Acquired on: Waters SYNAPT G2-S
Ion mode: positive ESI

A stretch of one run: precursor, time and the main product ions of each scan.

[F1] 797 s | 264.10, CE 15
m/z 81.0470 = 0.28; 85.0430 = 0.24; 87.0463 = 0.21; 91.0696 = 0.24; 95.0627 = 0.21; 96.0569 = 0.35; 106.0821 = 0.20; 114.0712 = 0.42; 123.0705 = 0.40; 129.0871 = 0.42; 132.0798 = 0.49; 138.9156 = 0.21; 139.0967 = 0.29; 152.1167 = 0.24; 160.0654 = 0.30; 167.9763 = 0.21; 181.1119 = 0.26; 185.1038 = 0.39; 186.0865 = 0.30; 204.1636 = 0.28; 205.1605 = 0.22; 210.0926 = 0.20; 235.0716 = 0.21; 235.1652 = 0.24; 239.1194 = 0.21; 245.2368 = 0.23; 246.1091 = 1.00; 253.0313 = 0.29.

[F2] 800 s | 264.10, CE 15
m/z 62.9973 = 0.43; 69.0470 = 0.36; 72.0562 = 0.24; 73.0597 = 0.23; 82.0774 = 0.21; 98.0760 = 0.30; 110.0755 = 0.67; 129.0891 = 1.00; 130.0019 = 0.41; 138.0928 = 0.29; 138.1170 = 0.27; 143.0760 = 0.26; 144.0795 = 0.48; 147.0796 = 0.42; 150.1512 = 0.28; 152.0335 = 0.23; 156.0805 = 0.26; 165.9463 = 0.22; 168.0797 = 0.26; 174.0664 = 0.24; 181.1732 = 0.34; 207.9954 = 0.21; 210.0864 = 0.33; 220.2048 = 0.22; 222.0904 = 0.30; 224.1080 = 0.26; 245.1223 = 0.23; 246.1089 = 0.34.

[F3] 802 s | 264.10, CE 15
m/z 86.0502 = 0.27; 91.0711 = 0.33; 93.0524 = 0.36; 96.0592 = 0.27; 96.0944 = 0.41; 99.0578 = 0.36; 108.0560 = 0.33; 109.0913 = 0.50; 109.1178 = 0.26; 110.0748 = 0.45; 114.0715 = 0.50; 119.0752 = 0.27; 125.1248 = 0.50; 127.0708 = 0.45; 127.1374 = 0.28; 132.0818 = 0.33; 134.0736 = 0.47; 144.0803 = 1.00; 162.1115 = 0.32; 167.0957 = 0.34; 169.0862 = 0.27; 185.1055 = 0.27; 186.0885 = 0.30; 191.1398 = 0.31; 207.0973 = 0.28; 210.0894 = 0.51; 215.0030 = 0.29; 246.1276 = 0.56.

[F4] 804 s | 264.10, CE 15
m/z 90.0664 = 0.45; 98.0887 = 0.45; 109.0649 = 0.61; 112.1016 = 0.68; 114.0705 = 0.45; 123.0715 = 0.38; 127.1130 = 0.42; 128.9663 = 0.38; 130.0906 = 0.44; 132.0802 = 1.00; 134.0975 = 0.47; 135.0195 = 0.69; 138.0714 = 0.47; 138.1196 = 0.49; 144.0814 = 0.66; 153.1275 = 0.64; 158.0836 = 0.43; 159.0691 = 0.40; 160.1006 = 0.35; 182.0930 = 0.45; 184.0757 = 0.35; 185.1041 = 0.38; 186.0885 = 0.58; 188.2201 = 0.35; 209.0975 = 0.62; 226.1117 = 0.38; 246.1110 = 0.47; 249.1579 = 0.39.

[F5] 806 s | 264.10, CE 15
m/z 72.0581 = 0.34; 84.0602 = 0.35; 95.0757 = 0.33; 96.0592 = 0.38; 100.0545 = 0.30; 110.0698 = 0.34; 110.0737 = 0.41; 111.1067 = 0.42; 121.0646 = 0.34; 122.0599 = 0.41; 126.1214 = 0.41; 127.9821 = 0.34; 129.0887 = 0.54; 132.0807 = 0.31; 147.0686 = 0.28; 152.1335 = 0.28; 156.0824 = 0.38; 168.0983 = 0.35; 172.0304 = 0.40; 174.0887 = 0.58; 176.1254 = 0.30; 185.1057 = 0.54; 186.0909 = 0.58; 186.1105 = 0.28; 206.1149 = 0.36; 228.0959 = 0.51; 246.1074 = 1.00; 252.1125 = 0.65.

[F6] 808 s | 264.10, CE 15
m/z 57.0662 = 0.40; 68.0636 = 0.34; 73.0604 = 0.42; 74.0738 = 0.34; 81.0475 = 0.43; 91.0717 = 0.45; 95.0744 = 0.64; 96.0592 = 0.36; 108.0611 = 0.38; 110.0744 = 0.57; 114.0695 = 0.43; 129.0871 = 0.85; 131.0647 = 0.48; 132.0103 = 0.43; 132.0833 = 0.48; 134.0952 = 0.40; 137.0903 = 0.36; 138.0695 = 0.37; 138.0927 = 0.43; 138.1185 = 0.33; 144.0805 = 0.80; 146.0963 = 0.42; 152.1321 = 0.50; 156.1027 = 0.35; 162.0691 = 0.42; 167.0988 = 1.00; 191.0190 = 0.35; 226.1248 = 0.33.

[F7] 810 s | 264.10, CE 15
m/z 69.0843 = 0.36; 72.0584 = 0.37; 83.0246 = 0.37; 93.0829 = 0.35; 97.0889 = 0.32; 98.9759 = 0.49; 108.0570 = 0.73; 110.0744 = 0.32; 111.1303 = 0.36; 112.0548 = 0.39; 121.0790 = 0.45; 129.0874 = 0.35; 132.0805 = 1.00; 132.0909 = 0.41; 135.0780 = 0.37; 139.1244 = 0.59; 148.1032 = 0.28; 149.0862 = 0.28; 151.1013 = 0.65; 153.1292 = 0.45; 164.0860 = 0.44; 177.0900 = 0.32; 185.0948 = 0.38; 186.1064 = 0.37; 210.0886 = 0.38; 222.1661 = 0.29; 228.0977 = 0.57; 229.0985 = 0.30.

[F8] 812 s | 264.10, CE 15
m/z 55.0670 = 0.58; 70.0874 = 0.46; 83.0242 = 0.66; 91.0722 = 0.34; 93.0737 = 0.37; 97.0900 = 0.40; 97.1170 = 0.52; 117.9745 = 0.33; 129.0866 = 0.37; 129.0907 = 0.34; 132.0807 = 0.48; 132.0914 = 0.74; 137.1236 = 0.36; 138.0701 = 0.32; 138.0926 = 0.54; 139.0999 = 0.53; 146.0954 = 0.39; 150.0703 = 0.56; 151.1993 = 0.36; 156.0803 = 0.48; 174.0901 = 0.63; 180.1013 = 0.53; 200.1202 = 0.33; 201.0106 = 0.53; 228.0956 = 0.46; 245.1623 = 0.33; 246.1089 = 1.00; 247.2528 = 0.40.

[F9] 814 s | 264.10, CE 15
m/z 54.0460 = 0.27; 55.0671 = 0.26; 93.0515 = 0.28; 105.0855 = 0.21; 109.0667 = 0.59; 112.1006 = 1.00; 114.0710 = 0.32; 122.0720 = 0.26; 125.0855 = 0.24; 128.1350 = 0.26; 130.0019 = 0.45; 130.0881 = 0.26; 132.0535 = 0.25; 135.1310 = 0.23; 144.0796 = 0.77; 151.1025 = 0.35; 156.0806 = 0.25; 163.1010 = 0.22; 174.0884 = 0.51; 184.9002 = 0.28; 192.1289 = 0.25; 206.1024 = 0.30; 207.0884 = 0.60; 210.0889 = 0.78; 224.0842 = 0.35; 236.1158 = 0.23; 246.1085 = 0.40; 250.0061 = 0.33.

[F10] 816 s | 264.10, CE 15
m/z 60.0597 = 0.62; 73.0597 = 0.39; 87.0462 = 0.38; 87.9908 = 0.45; 98.0865 = 0.30; 114.0695 = 0.28; 120.0545 = 0.32; 124.0580 = 0.45; 128.9689 = 0.49; 132.0814 = 1.00; 136.1028 = 0.32; 138.0927 = 0.88; 140.9700 = 0.33; 144.0808 = 0.37; 147.0815 = 0.32; 150.0890 = 0.30; 162.0684 = 0.54; 164.1324 = 0.34; 178.1701 = 0.30; 180.0978 = 0.31; 182.0702 = 0.34; 208.1720 = 0.37; 210.0871 = 0.41; 222.1574 = 0.28; 225.0838 = 0.28; 229.1002 = 0.37; 245.1308 = 0.37; 246.1133 = 0.67.

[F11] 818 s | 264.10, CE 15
m/z 81.0469 = 0.45; 81.0587 = 0.39; 83.0611 = 0.67; 84.0591 = 0.45; 91.0718 = 0.67; 93.0492 = 0.48; 95.0989 = 0.44; 96.0946 = 0.41; 110.0865 = 0.82; 129.0876 = 0.68; 132.0811 = 0.47; 136.0910 = 0.42; 137.0830 = 0.41; 137.0870 = 0.39; 139.0961 = 0.62; 143.9738 = 0.76; 144.0831 = 0.48; 147.0788 = 0.47; 150.0703 = 0.45; 152.1199 = 0.44; 167.0939 = 0.62; 170.1445 = 0.76; 197.0788 = 0.41; 198.0939 = 0.44; 206.1212 = 0.42; 210.0865 = 1.00; 220.2219 = 0.59; 227.1200 = 0.58.

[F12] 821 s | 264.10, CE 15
m/z 83.0242 = 0.39; 85.0434 = 0.41; 85.0898 = 0.35; 96.0604 = 0.48; 105.0587 = 0.91; 107.0638 = 0.47; 111.0622 = 0.44; 111.1082 = 0.39; 123.1088 = 0.34; 124.0782 = 0.39; 128.9663 = 0.47; 132.0616 = 0.71; 132.0759 = 1.00; 132.0916 = 0.68; 134.0884 = 0.35; 137.0868 = 0.98; 146.0712 = 0.42; 155.9904 = 0.39; 165.0999 = 0.53; 167.0018 = 0.36; 167.0954 = 0.41; 174.0951 = 0.38; 177.1039 = 0.74; 186.1168 = 0.92; 188.1200 = 0.39; 193.1242 = 0.50; 199.0757 = 0.44; 228.0994 = 0.42.
